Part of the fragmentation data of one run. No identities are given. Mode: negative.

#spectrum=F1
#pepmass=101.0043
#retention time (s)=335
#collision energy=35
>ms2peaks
57.033|100;
73.028|10;
83.013|11

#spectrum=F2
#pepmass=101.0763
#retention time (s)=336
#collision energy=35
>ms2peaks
57.033|100;
73.028|9;
83.013|10

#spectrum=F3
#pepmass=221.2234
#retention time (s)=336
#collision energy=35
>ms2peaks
71.049|30;
106.941|26;
127.075|46;
164.083|62;
176.799|26;
207.139|100

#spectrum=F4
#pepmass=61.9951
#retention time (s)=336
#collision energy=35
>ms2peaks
61.987|100;
61.995|37

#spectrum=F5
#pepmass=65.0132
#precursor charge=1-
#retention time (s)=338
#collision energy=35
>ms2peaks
64.005|2;
64.969|2;
64.979|1;
65.013|100

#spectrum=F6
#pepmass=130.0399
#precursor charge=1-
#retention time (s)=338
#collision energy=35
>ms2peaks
53.245|11;
58.757|10;
59.274|10;
61.196|11;
65.013|31;
67.262|10;
69.277|13;
69.281|10;
69.301|10;
81.538|11;
86.818|12;
116.272|11;
130.040|100

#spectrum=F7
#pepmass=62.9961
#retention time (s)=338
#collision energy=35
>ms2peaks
62.996|100

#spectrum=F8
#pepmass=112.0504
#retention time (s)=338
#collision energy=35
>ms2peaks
68.000|1;
69.008|1;
112.051|100

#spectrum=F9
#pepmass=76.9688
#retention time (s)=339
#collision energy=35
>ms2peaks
59.966|4;
59.984|4;
76.969|100

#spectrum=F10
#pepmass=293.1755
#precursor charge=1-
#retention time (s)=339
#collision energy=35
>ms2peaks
71.013|9;
192.115|6;
220.147|46;
221.154|100;
236.105|86;
293.178|29

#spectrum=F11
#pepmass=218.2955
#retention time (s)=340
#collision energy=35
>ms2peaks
59.958|43;
73.028|100;
177.846|47;
179.873|56

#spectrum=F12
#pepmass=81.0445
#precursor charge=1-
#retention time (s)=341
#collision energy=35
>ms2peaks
64.018|5;
65.013|17;
81.045|100

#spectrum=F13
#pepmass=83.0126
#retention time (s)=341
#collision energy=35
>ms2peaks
55.018|29;
71.013|4;
83.013|100

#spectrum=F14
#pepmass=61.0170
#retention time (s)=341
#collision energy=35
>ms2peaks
60.992|100

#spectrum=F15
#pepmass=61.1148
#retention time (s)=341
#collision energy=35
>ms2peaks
60.992|100

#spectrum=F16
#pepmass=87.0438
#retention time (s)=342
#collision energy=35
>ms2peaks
64.921|2;
64.923|2;
87.044|100

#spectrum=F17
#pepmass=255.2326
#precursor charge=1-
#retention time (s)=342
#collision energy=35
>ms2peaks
255.233|100

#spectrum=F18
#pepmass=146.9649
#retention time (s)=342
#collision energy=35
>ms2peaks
61.987|100;
105.044|5;
119.024|5

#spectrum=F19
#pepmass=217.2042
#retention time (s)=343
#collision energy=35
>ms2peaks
63.896|76;
63.954|94;
84.018|90;
96.124|80;
110.855|74;
113.899|86;
211.982|100

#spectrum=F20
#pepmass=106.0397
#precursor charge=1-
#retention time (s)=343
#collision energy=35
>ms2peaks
59.995|1;
61.893|1;
64.018|10;
65.013|16;
65.046|1;
74.892|1;
88.116|1;
98.873|1;
106.040|100

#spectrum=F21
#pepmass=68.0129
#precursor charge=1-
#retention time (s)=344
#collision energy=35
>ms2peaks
50.002|38;
65.997|2;
68.013|100

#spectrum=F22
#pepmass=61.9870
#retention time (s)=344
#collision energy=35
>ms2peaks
61.987|100;
61.995|37

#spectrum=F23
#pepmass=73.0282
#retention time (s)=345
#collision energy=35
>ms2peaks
73.028|100

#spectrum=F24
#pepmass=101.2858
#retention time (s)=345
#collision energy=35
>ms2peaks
57.033|100;
73.028|12;
73.105|5;
83.013|7

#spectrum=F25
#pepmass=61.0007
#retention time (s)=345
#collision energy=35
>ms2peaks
60.992|100

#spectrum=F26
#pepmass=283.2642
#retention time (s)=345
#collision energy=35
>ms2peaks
283.264|100

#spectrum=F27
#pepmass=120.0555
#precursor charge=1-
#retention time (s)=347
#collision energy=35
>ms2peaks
61.987|3;
79.029|4;
96.121|3;
107.876|3;
120.056|100

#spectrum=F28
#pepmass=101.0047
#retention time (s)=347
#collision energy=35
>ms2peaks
57.033|100;
73.028|11;
83.013|11

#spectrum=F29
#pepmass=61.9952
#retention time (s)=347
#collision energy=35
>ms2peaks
61.987|100;
61.995|39

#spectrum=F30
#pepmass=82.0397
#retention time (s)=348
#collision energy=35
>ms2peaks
55.018|4;
64.018|3;
65.997|9;
66.009|11;
66.017|6;
76.029|3;
82.040|100

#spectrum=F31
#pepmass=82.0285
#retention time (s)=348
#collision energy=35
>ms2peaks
65.997|8;
66.009|10;
66.017|7;
70.095|4;
82.029|100

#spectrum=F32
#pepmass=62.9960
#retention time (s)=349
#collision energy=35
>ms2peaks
62.996|100

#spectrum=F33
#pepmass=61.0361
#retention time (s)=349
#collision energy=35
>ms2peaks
60.992|100

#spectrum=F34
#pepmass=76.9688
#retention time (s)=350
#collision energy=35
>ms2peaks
59.966|3;
59.984|2;
76.969|100

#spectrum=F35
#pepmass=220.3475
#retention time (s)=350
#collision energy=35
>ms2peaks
56.995|24;
62.025|19;
100.049|20;
144.080|21;
148.052|26;
164.084|28;
205.123|100;
207.139|30

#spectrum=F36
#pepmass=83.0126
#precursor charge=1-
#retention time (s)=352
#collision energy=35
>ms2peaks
55.018|39;
71.013|4;
83.013|100

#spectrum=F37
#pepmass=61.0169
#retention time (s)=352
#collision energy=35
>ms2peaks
60.992|100

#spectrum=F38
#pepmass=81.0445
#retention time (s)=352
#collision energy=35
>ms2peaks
64.018|6;
65.013|18;
81.045|100

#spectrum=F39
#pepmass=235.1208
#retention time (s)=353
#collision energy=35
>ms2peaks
177.091|34;
190.099|3;
207.139|4;
217.087|4;
217.110|4;
218.095|14;
220.098|6;
220.146|2;
235.121|100

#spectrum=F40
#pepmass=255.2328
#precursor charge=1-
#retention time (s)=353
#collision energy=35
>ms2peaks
255.233|100

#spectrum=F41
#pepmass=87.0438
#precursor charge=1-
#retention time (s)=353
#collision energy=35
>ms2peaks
50.545|2;
52.093|2;
68.223|2;
87.044|100

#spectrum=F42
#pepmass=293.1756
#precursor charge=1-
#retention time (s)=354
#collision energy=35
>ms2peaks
71.013|9;
192.115|5;
218.235|8;
220.147|46;
221.154|100;
236.105|82;
293.178|30

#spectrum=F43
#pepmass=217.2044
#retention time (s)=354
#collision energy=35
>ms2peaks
89.873|93;
107.890|100;
139.159|98;
199.765|95

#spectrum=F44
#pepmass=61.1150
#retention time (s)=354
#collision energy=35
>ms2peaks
60.992|100

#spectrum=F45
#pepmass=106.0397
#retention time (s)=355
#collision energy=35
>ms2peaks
59.920|1;
64.018|12;
65.013|14;
73.875|1;
79.029|2;
106.040|100

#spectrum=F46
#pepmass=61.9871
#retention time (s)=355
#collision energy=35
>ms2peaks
61.987|100;
61.995|38

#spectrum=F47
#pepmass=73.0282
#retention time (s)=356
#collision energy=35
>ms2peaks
73.028|100

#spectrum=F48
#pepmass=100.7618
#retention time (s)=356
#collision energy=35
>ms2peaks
57.033|100;
73.028|8;
83.013|11

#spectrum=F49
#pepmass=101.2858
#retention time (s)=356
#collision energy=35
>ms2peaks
57.033|100;
73.028|13;
82.037|5;
83.013|15

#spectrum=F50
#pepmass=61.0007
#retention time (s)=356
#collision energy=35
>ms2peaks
60.992|100

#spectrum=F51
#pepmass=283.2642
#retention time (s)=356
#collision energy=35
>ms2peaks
283.264|100

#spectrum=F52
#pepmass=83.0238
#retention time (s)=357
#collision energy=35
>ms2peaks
55.018|52;
71.013|7;
83.024|100

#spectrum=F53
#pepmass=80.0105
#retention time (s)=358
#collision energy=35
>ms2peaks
53.777|86;
59.232|88;
61.969|99;
65.303|95;
66.842|100;
70.573|98;
72.820|100;
75.952|93

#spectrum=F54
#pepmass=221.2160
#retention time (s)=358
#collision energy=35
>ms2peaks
56.995|52;
121.028|45;
136.077|46;
151.076|63;
164.084|82;
207.139|100;
207.852|42

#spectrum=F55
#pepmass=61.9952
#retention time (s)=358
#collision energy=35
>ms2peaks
60.992|1;
61.987|100;
61.995|36

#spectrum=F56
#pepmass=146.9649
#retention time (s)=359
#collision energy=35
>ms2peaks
61.987|100

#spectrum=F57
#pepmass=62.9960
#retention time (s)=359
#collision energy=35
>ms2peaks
62.996|100

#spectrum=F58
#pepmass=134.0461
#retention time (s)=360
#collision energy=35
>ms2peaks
65.013|1;
92.024|5;
107.035|20;
134.046|100

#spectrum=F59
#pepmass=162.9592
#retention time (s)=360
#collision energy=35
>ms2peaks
56.995|100;
65.013|5;
82.040|9;
121.051|27;
122.966|37;
123.005|47;
136.051|9;
140.977|26;
162.959|8

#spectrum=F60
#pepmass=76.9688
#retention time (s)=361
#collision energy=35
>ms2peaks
59.966|3;
59.984|2;
76.969|100

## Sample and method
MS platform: Q Exactive
Preparation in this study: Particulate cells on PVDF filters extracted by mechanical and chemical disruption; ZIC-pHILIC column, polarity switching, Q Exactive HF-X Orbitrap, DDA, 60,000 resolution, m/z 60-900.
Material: standard mix of compounds in water
Run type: standard
Method: HILIC negative mode DDA
Sample: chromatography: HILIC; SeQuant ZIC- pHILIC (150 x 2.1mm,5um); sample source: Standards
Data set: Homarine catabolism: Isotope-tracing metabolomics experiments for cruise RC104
